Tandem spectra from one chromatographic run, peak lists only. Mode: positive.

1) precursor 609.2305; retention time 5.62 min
56.007/52; 110.060/140; 219.241/85; 289.353/73; 343.209/89; 412.151/223; 609.226/1000

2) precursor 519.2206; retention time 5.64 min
63.047/5; 63.934/6; 123.144/7; 137.060/13; 163.202/7; 167.055/9; 205.047/208; 218.080/8; 266.075/175; 267.084/36; 299.061/31; 334.378/15; 334.414/15; 393.420/8; 519.219/1000

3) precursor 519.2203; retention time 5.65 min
137.060/63; 167.055/65; 205.047/182; 266.075/157; 267.085/36; 299.061/90; 475.372/33; 519.219/1000

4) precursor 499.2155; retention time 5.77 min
82.940/24; 209.043/25; 251.160/84; 287.319/25; 317.856/23; 334.358/53; 334.400/94; 338.117/22; 411.233/105; 455.223/329; 499.211/1000

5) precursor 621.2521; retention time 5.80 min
82.959/45; 91.023/41; 95.026/48; 334.377/92; 368.107/357; 459.198/152; 621.251/1000

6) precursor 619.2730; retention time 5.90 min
74.065/27; 75.042/25; 154.914/35; 179.972/30; 239.004/33; 271.214/33; 271.243/39; 334.329/53; 334.367/110; 396.137/146; 447.662/35; 458.863/43; 550.187/33; 619.271/1000

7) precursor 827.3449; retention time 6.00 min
71.049/36; 105.015/43; 127.989/37; 365.120/116; 412.148/126; 437.178/69; 462.280/46; 469.835/43; 559.835/48; 827.345/1000

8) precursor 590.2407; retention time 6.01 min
137.060/1000; 151.075/78; 161.059/106; 177.091/48; 189.091/38; 235.095/61; 257.097/42; 285.111/104; 299.129/37; 313.142/234; 325.143/52; 334.396/69; 341.136/79; 343.154/79; 361.076/32; 361.124/37; 371.148/291; 381.150/675; 393.150/290; 427.232/48; 473.878/37; 573.332/38

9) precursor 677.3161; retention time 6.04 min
157.886/35; 306.760/43; 313.161/61; 334.393/54; 352.002/43; 373.139/215; 387.141/93; 549.192/141; 615.517/42; 677.314/1000

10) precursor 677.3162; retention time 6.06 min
91.893/42; 250.032/47; 373.138/100; 387.141/139; 424.152/57; 479.946/54; 489.469/51; 549.191/161; 672.597/50; 677.312/1000

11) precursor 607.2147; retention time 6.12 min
53.925/53; 170.893/70; 334.402/139; 410.133/299; 607.213/1000

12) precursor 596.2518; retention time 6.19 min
147.043/28; 149.060/49; 161.059/48; 165.091/54; 177.054/41; 180.817/27; 181.086/129; 193.086/1000; 209.080/145; 223.042/88; 265.143/31; 398.383/27; 596.254/26

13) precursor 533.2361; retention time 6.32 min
50.948/20; 55.030/19; 82.948/30; 94.918/24; 103.877/23; 125.029/23; 150.950/26; 163.206/25; 190.023/24; 250.080/344; 491.828/31; 533.235/1000

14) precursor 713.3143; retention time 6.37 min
82.901/51; 120.056/50; 133.997/47; 205.046/529; 229.839/54; 264.224/49; 422.427/70; 501.212/65; 515.230/72; 521.107/51; 670.341/59; 713.313/1000

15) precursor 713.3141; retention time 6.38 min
79.107/63; 82.940/108; 191.870/77; 205.047/503; 316.950/87; 334.403/83; 441.656/87; 475.715/84; 670.394/111; 713.312/1000

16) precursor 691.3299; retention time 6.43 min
65.091/46; 243.770/48; 308.783/47; 422.449/57; 563.211/136; 640.964/50; 691.326/1000

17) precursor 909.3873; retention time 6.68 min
73.994/51; 100.080/69; 205.047/229; 216.127/91; 334.398/150; 402.270/65; 443.165/431; 471.200/110; 485.215/116; 638.908/67; 905.502/69; 909.384/1000

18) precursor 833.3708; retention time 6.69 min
62.044/45; 82.945/55; 201.039/55; 231.099/157; 334.390/62; 397.160/79; 573.485/65; 746.504/106; 833.370/1000

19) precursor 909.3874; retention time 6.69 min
77.890/46; 205.046/134; 231.853/47; 427.022/50; 443.168/386; 457.146/62; 471.200/132; 485.215/141; 909.386/1000

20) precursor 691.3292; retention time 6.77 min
64.942/22; 78.919/23; 82.939/31; 89.099/23; 173.844/26; 334.407/53; 563.208/167; 691.329/1000

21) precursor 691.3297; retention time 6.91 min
54.906/35; 60.009/37; 82.941/52; 112.852/45; 115.069/46; 152.161/41; 174.912/45; 179.793/44; 226.837/44; 235.276/46; 254.299/44; 521.563/58; 563.207/257; 691.327/1000

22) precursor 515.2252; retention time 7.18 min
59.916/31; 82.955/39; 116.109/38; 135.039/33; 232.070/657; 233.078/46; 295.034/38; 296.112/42; 318.689/46; 515.223/1000

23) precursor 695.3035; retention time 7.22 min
81.070/25; 82.952/33; 111.050/31; 118.875/27; 179.781/28; 187.014/28; 239.840/26; 245.721/27; 261.110/35; 334.395/44; 412.148/347; 413.153/41; 529.050/32; 597.484/106; 670.401/39; 695.302/1000

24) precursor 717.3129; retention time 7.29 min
59.026/31; 62.087/31; 90.970/34; 108.088/38; 110.983/37; 421.432/53; 421.495/40; 537.507/149; 576.506/117; 619.242/106; 628.245/45; 643.239/113; 644.250/97; 645.235/46; 699.296/72; 717.311/1000

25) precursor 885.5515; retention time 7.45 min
547.233/753; 579.258/107; 606.246/194; 607.254/1000; 747.728/14; 857.555/90; 885.560/556

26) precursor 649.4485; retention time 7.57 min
59.050/33; 131.107/46; 177.088/933; 179.104/13; 193.119/369; 207.099/515; 223.130/1000; 251.126/32; 253.140/616; 267.156/17; 269.172/83; 283.151/45; 293.172/12; 297.167/22; 299.182/92; 339.213/20; 369.224/54

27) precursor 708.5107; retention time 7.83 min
57.071/20; 82.947/10; 138.020/11; 174.087/12; 184.074/14; 237.282/11; 250.720/12; 383.136/12; 439.203/114; 495.265/995; 551.328/1000; 607.390/875; 663.453/559; 663.568/18; 708.514/44

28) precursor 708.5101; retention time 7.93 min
57.071/23; 95.086/10; 109.101/13; 184.072/13; 383.140/16; 429.368/13; 439.146/12; 439.203/121; 495.265/920; 551.327/1000; 607.390/896; 663.452/583

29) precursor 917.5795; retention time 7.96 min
480.251/54; 503.244/266; 520.245/55; 521.255/153; 547.234/97; 551.269/104; 552.277/286; 565.243/330; 579.260/714; 580.269/105; 589.237/63; 606.246/177; 607.254/497; 621.232/91; 638.267/58; 639.281/1000; 799.547/142; 857.546/37; 858.556/41; 885.550/521; 899.524/39; 917.574/518

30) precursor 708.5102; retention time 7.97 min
57.070/27; 95.086/11; 109.101/10; 184.074/14; 409.259/12; 439.202/108; 495.265/890; 551.328/1000; 607.390/869; 608.375/10; 663.452/547; 708.505/16

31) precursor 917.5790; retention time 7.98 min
465.230/37; 480.249/48; 503.244/223; 520.247/43; 521.253/156; 547.232/113; 551.272/95; 552.275/205; 565.243/364; 579.260/687; 580.266/120; 589.240/52; 606.245/203; 607.254/509; 621.235/79; 638.263/56; 639.281/1000; 799.547/112; 858.562/62; 885.550/457; 899.534/34; 917.572/512

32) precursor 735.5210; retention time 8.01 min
59.050/43; 131.107/67; 177.088/782; 179.104/25; 184.073/124; 185.077/22; 193.119/714; 207.099/219; 209.150/28; 223.130/1000; 239.161/63; 251.124/20; 253.140/290; 267.155/29; 269.172/186; 293.171/14; 297.166/18; 309.203/23; 319.227/27; 320.229/18; 339.215/31; 369.224/17

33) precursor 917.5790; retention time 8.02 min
465.224/37; 480.250/57; 503.244/230; 517.220/42; 520.246/65; 521.254/158; 547.232/106; 551.270/85; 552.275/240; 565.244/382; 579.260/714; 580.268/107; 589.232/53; 606.247/195; 607.254/483; 621.233/105; 638.261/53; 639.281/1000; 799.552/116; 858.559/57; 885.551/448; 917.572/518

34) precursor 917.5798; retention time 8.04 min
465.226/34; 477.262/35; 480.249/59; 503.244/221; 520.244/55; 521.255/160; 547.234/92; 551.273/75; 552.275/274; 565.244/343; 579.260/686; 580.267/118; 589.247/67; 606.246/210; 607.254/514; 621.230/82; 638.267/38; 639.281/1000; 799.546/122; 858.557/48; 885.550/471; 917.571/532

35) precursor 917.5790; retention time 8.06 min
477.265/34; 480.250/32; 503.243/260; 520.244/56; 521.254/159; 547.234/122; 551.271/84; 552.276/248; 565.243/337; 579.260/647; 580.268/109; 589.239/50; 606.245/188; 607.254/458; 621.231/85; 638.276/62; 639.281/1000; 799.548/105; 858.565/64; 885.551/447; 899.523/37; 917.572/510

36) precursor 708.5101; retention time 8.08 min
57.071/14; 81.071/12; 121.101/15; 409.256/16; 439.203/138; 495.265/936; 496.267/14; 519.405/11; 551.328/1000; 553.333/19; 607.390/952; 609.395/20; 663.452/665; 665.456/18; 670.377/16; 694.088/11; 708.504/31

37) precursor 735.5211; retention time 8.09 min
59.050/37; 131.107/46; 177.088/778; 179.103/16; 184.073/182; 185.076/24; 193.119/687; 207.099/227; 209.150/33; 223.130/1000; 239.161/68; 251.125/21; 253.140/184; 267.155/32; 269.171/116; 309.202/19; 319.227/36; 320.231/21; 339.213/36; 369.224/15; 455.300/15; 735.525/25

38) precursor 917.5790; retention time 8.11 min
477.264/41; 480.251/54; 503.243/320; 517.220/45; 520.247/52; 521.254/167; 547.234/94; 551.270/81; 552.276/270; 565.244/376; 579.260/721; 580.265/81; 589.233/42; 606.246/228; 607.254/532; 621.233/102; 638.262/46; 639.281/1000; 799.550/155; 858.561/50; 885.551/508; 917.574/560

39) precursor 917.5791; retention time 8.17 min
480.250/56; 503.243/222; 517.221/33; 520.243/39; 521.254/148; 547.234/104; 551.267/113; 552.276/224; 565.244/381; 579.260/738; 580.271/99; 589.240/53; 606.247/192; 607.255/481; 621.232/77; 638.261/43; 639.281/1000; 747.771/35; 799.551/93; 858.562/63; 885.550/491; 917.571/480

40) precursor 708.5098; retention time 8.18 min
57.071/23; 76.951/12; 81.048/11; 86.997/11; 109.102/22; 121.101/16; 135.117/16; 184.073/14; 283.245/14; 325.763/15; 402.233/15; 409.258/29; 439.202/130; 453.944/13; 493.389/22; 495.265/924; 496.270/25; 519.401/19; 551.328/1000; 607.390/961; 663.453/612; 708.501/85

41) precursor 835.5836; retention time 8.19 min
81.070/34; 95.086/51; 109.101/43; 121.101/35; 187.036/430; 188.045/40; 310.154/70; 311.125/52; 313.273/73; 314.277/68; 335.258/71; 392.231/134; 449.340/75; 460.294/80; 487.391/37; 639.510/48; 653.525/391; 655.533/115; 671.535/1000; 803.556/74; 817.576/73; 835.581/742

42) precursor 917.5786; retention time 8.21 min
465.229/34; 480.248/47; 503.243/241; 520.246/39; 521.254/161; 529.218/27; 547.233/115; 551.268/107; 552.274/248; 565.244/327; 579.260/696; 580.268/90; 589.239/44; 606.246/185; 607.254/466; 621.237/80; 638.260/31; 639.281/1000; 799.547/105; 858.560/83; 885.552/450; 917.569/531

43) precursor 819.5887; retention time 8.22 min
109.101/17; 125.881/11; 135.080/14; 146.982/14; 184.073/14; 187.036/146; 295.130/16; 321.144/20; 363.192/12; 368.100/12; 421.232/276; 447.245/14; 472.683/11; 637.530/34; 639.541/24; 655.541/1000; 801.576/72; 819.584/761

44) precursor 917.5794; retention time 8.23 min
465.229/42; 477.264/38; 480.253/48; 503.243/240; 520.247/44; 521.256/150; 547.236/110; 551.266/101; 552.275/253; 565.243/391; 579.260/722; 580.268/100; 589.243/62; 606.245/206; 607.254/473; 621.231/87; 638.270/43; 639.281/1000; 799.560/105; 858.558/32; 885.552/470; 917.570/506

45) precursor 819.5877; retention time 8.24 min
146.981/50; 187.036/33; 203.044/18; 221.055/19; 321.143/128; 421.232/1000; 655.541/203; 801.581/17; 819.586/163

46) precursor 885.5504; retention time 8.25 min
519.238/11; 546.227/11; 547.233/747; 575.228/22; 579.258/97; 606.246/229; 607.254/1000; 767.290/16; 825.527/13; 857.555/113; 885.547/662

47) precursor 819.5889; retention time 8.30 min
95.086/10; 187.036/145; 295.130/27; 321.144/11; 357.203/19; 421.233/90; 447.251/14; 499.312/14; 637.529/28; 639.544/26; 651.443/13; 655.541/1000; 801.576/60; 819.585/711

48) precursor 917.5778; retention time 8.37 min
477.263/33; 480.248/43; 503.243/257; 517.219/38; 520.244/37; 521.253/138; 547.232/97; 551.267/99; 552.276/254; 565.244/394; 579.261/662; 580.263/90; 589.236/57; 606.248/195; 607.255/417; 621.232/67; 638.266/44; 639.281/1000; 799.545/96; 858.549/50; 885.551/429; 917.570/542

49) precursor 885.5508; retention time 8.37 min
546.223/13; 547.233/730; 575.227/23; 579.259/91; 606.246/211; 607.254/1000; 825.531/14; 857.555/121; 885.548/645

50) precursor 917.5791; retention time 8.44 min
465.229/42; 480.252/52; 503.243/282; 517.221/47; 521.254/161; 547.236/113; 551.263/70; 552.277/267; 565.243/440; 579.260/720; 580.265/94; 589.241/70; 595.257/42; 606.246/241; 607.254/556; 621.232/103; 638.271/43; 639.281/1000; 799.550/110; 858.563/47; 885.550/477; 917.571/585

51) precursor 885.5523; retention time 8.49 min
168.158/32; 173.986/34; 218.863/45; 259.708/50; 279.065/43; 335.260/57; 543.062/52; 547.233/921; 575.148/57; 579.262/84; 606.245/239; 607.255/1000; 692.866/62; 857.544/91; 885.560/716

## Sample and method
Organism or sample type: Tilia americana
Instrument: Orbitrap Fusion
Material: flower
Setting: botanical garden, adult live plants
Data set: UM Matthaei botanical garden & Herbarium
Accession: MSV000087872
